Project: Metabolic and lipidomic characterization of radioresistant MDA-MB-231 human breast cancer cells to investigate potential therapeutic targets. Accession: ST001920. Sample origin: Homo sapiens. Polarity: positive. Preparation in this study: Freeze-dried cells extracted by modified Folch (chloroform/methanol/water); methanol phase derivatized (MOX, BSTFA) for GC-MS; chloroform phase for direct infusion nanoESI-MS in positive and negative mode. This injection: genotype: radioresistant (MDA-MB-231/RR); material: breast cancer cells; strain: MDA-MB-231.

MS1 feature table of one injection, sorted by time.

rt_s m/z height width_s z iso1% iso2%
73 799.1 2.4e4 3 - - -
73 805.6 1.8e4 3 - - -
73 778.5 1.7e4 8 - - -
73 809.0 1.7e4 3 - - -
73 706.4 1.7e4 6 - - -
74 895.9 2.5e4 3 1 46 -
74 1168.3 1.6e4 7 - - -
74 1009.5 2.6e4 4 - - -
74 795.6 1.8e4 1 - - -
74 790.4 1.7e4 8 - - -
74 508.6 1.6e4 4 - - -
74 613.0 2.6e4 12 - - -
74 804.7 2.6e4 2 - - -
74 1036.4 2.2e4 6 - - -
74 815.0 2.2e4 5 - - -
74 592.0 2.1e4 5 - - -
74 578.4 2.9e4 3 - - -
74 640.4 1.8e4 4 - - -
74 812.6 1.7e4 7 - - -
74 780.5 1.6e4 12 - - -
74 758.5 3.2e4 9 - - -
74 706.4 1.9e4 5 - - -
74 583.2 1.7e4 8 - - -
74 586.1 2.7e4 8 - - -
74 746.5 2.7e4 5 - - -
74 1014.2 2.0e4 9 - - -
74 821.2 1.8e4 2 - - -
74 1041.5 1.6e4 4 - - -
74 810.6 2.4e4 2 - - -
74 627.5 1.8e4 5 - - -
74 596.0 1.8e4 5 1 56 -
74 564.3 1.7e4 3 - - -
75 786.0 2.9e4 1 - - -
75 627.1 1.7e4 1 - - -
75 1013.0 3.3e4 2 - - -
75 784.5 2.2e4 2 - - -
75 584.5 2.1e4 1 - - -
75 747.5 1.8e4 6 - - -
75 596.4 1.8e4 5 - - -
75 657.1 1.7e4 3 - - -
75 615.1 2.7e4 8 - - -
75 733.4 2.4e4 6 - - -
75 831.4 1.6e4 5 - - -
75 785.7 2.3e4 3 - - -
75 703.5 2.1e4 7 - - -
75 1037.9 1.8e4 3 1 91 -
75 735.1 1.6e4 2 - - -
75 608.0 2.6e4 3 - - -
75 576.7 2.4e4 4 - - -
75 768.5 2.4e4 7 1 44 -
75 562.9 1.9e4 1 - - -
75 817.6 1.9e4 3 - - -
75 627.1 2.1e4 6 - - -
75 628.2 1.9e4 5 - - -
75 684.2 1.9e4 3 - - -
75 734.5 2.3e4 6 - - -
75 1091.0 2.0e4 1 - - -
75 632.8 1.9e4 6 - - -
75 623.3 1.8e4 11 - - -
75 985.1 1.7e4 5 - - -
75 507.6 3.3e4 6 - - -
75 775.3 2.2e4 4 - - -
75 580.7 1.8e4 5 1 56 -
76 611.6 2.6e4 6 - - -
76 789.9 2.2e4 1 - - -
76 823.0 2.2e4 7 - - -
76 579.9 2.1e4 1 - - -
76 607.0 1.9e4 2 - - -
76 792.2 1.8e4 8 - - -
76 687.1 1.6e4 6 - - -
76 642.1 1.6e4 0 - - -
76 595.2 3.0e4 6 - - -
76 746.5 2.1e4 9 - - -
76 794.4 2.0e4 4 - - -
76 748.4 2.0e4 3 - - -
76 1036.6 1.8e4 6 1 79 -
76 759.4 2.5e4 1 - - -
76 614.7 2.4e4 1 - - -
76 733.8 2.1e4 3 - - -
76 626.0 1.8e4 2 - - -
76 774.8 2.6e4 2 - - -
76 1055.7 2.1e4 3 - - -
76 1038.9 1.7e4 6 - - -
76 599.1 1.8e4 2 - - -
76 719.8 1.9e4 4 - - -
77 592.1 2.2e4 5 - - -
77 1036.3 1.8e4 3 - - -
77 777.0 1.7e4 4 - - -
77 814.8 2.1e4 4 - - -
77 762.7 1.7e4 1 1 75 -
77 685.3 1.7e4 2 - - -
77 821.0 2.1e4 2 - - -
77 523.1 1.7e4 1 - - -
77 616.4 2.0e4 4 - - -
77 623.0 1.8e4 5 - - -
77 718.5 1.7e4 9 - - -
77 626.9 2.8e4 3 - - -
77 782.6 2.4e4 4 - - -
77 746.6 2.2e4 3 1 73 -
77 564.0 1.7e4 2 - - -
77 507.3 2.9e4 1 - - -
77 591.8 2.2e4 4 - - -
77 797.7 2.0e4 1 - - -
78 576.7 2.9e4 3 - - -
78 748.3 2.0e4 2 - - -
78 772.9 1.8e4 9 - - -
78 615.8 1.7e4 6 - - -
78 785.9 2.8e4 4 - - -
78 782.8 2.2e4 2 - - -
78 614.5 1.9e4 3 - - -
78 599.0 1.7e4 2 - - -
78 613.1 2.7e4 3 - - -
78 825.0 2.2e4 5 - - -
78 537.4 1.8e4 5 - - -
78 818.0 2.8e4 1 - - -
78 896.0 2.3e4 4 - - -
78 641.4 2.1e4 6 - - -
78 838.6 1.8e4 1 - - -
78 686.2 1.8e4 4 - - -
78 564.3 1.7e4 4 - - -
78 658.8 1.6e4 2 - - -
78 895.5 3.4e4 4 - - -
78 805.0 3.2e4 6 1 52 -
78 816.6 3.0e4 11 - - -
78 822.5 3.0e4 1 - - -
78 577.1 2.5e4 9 - - -
78 985.4 2.4e4 2 1 65 -
78 768.1 2.3e4 4 - - -
78 810.6 2.3e4 5 1 73 -
78 815.7 2.2e4 1 - - -
78 640.4 2.1e4 11 - - -
78 774.2 1.8e4 13 - - -
78 806.4 1.8e4 7 - - -
78 640.8 1.8e4 1 - - -
78 532.4 1.7e4 2 - - -
78 795.4 1.7e4 2 - - -
78 583.1 1.7e4 4 - - -
78 1042.3 1.7e4 3 1 98 -
78 707.5 1.6e4 3 - - -
78 778.4 1.6e4 4 - - -
78 794.6 1.6e4 7 - - -
79 578.5 3.1e4 9 - - -
79 1009.7 3.0e4 1 - - -
79 832.7 2.4e4 10 - - -
79 820.5 2.4e4 2 1 82 -
79 590.8 2.1e4 6 - - -
79 1008.9 2.1e4 4 - - -
79 809.7 1.9e4 3 - - -
79 586.0 3.3e4 6 1 60 -
79 785.4 2.9e4 9 - - -
79 895.2 2.8e4 7 - - -
79 721.2 2.5e4 7 - - -
79 684.1 2.4e4 7 - - -
79 796.6 2.3e4 3 - - -
79 578.8 3.3e4 1 1 52 -
79 616.7 2.4e4 7 - - -
79 583.1 2.2e4 5 - - -
79 825.5 2.2e4 1 - - -
79 718.4 2.0e4 5 - - -
79 703.5 2.0e4 1 - - -
79 986.3 1.9e4 9 - - -
79 1006.9 1.9e4 1 1 55 -
79 686.0 1.9e4 15 - - -
79 1055.5 1.8e4 1 - - -
79 812.8 1.8e4 3 - - -
79 612.9 3.0e4 4 - - -
79 532.1 2.8e4 5 - - -
79 817.2 2.8e4 11 - - -
79 822.8 2.6e4 1 - - -
79 1058.7 2.2e4 2 - - -
79 590.3 2.1e4 6 - - -
79 631.4 1.9e4 6 - - -
79 1072.3 1.8e4 2 - - -
79 894.2 1.7e4 4 - - -
79 819.8 3.3e4 2 - - -
79 625.3 2.5e4 5 - - -
79 798.0 2.5e4 12 - - -
79 591.0 2.3e4 10 - - -
79 798.8 2.3e4 3 - - -
79 834.8 2.2e4 2 - - -
79 829.3 2.0e4 3 - - -
79 776.3 2.0e4 12 - - -
79 584.2 1.8e4 7 - - -
79 640.6 1.7e4 4 - - -
79 850.5 1.6e4 1 - - -
79 798.3 3.0e4 9 - - -
79 641.1 2.4e4 7 - - -
79 1036.5 2.1e4 7 - - -
79 772.5 2.1e4 9 - - -
79 813.4 1.9e4 3 - - -
79 1060.2 1.9e4 2 - - -
79 809.4 1.8e4 4 - - -
79 742.4 1.7e4 1 - - -
79 960.0 1.6e4 2 - - -
79 1038.2 1.6e4 1 1 82 -
79 685.2 3.4e4 4 - - -
79 611.9 2.9e4 11 - - -
79 768.3 2.7e4 5 - - -
79 832.9 2.6e4 5 - - -
79 744.7 2.0e4 1 - - -
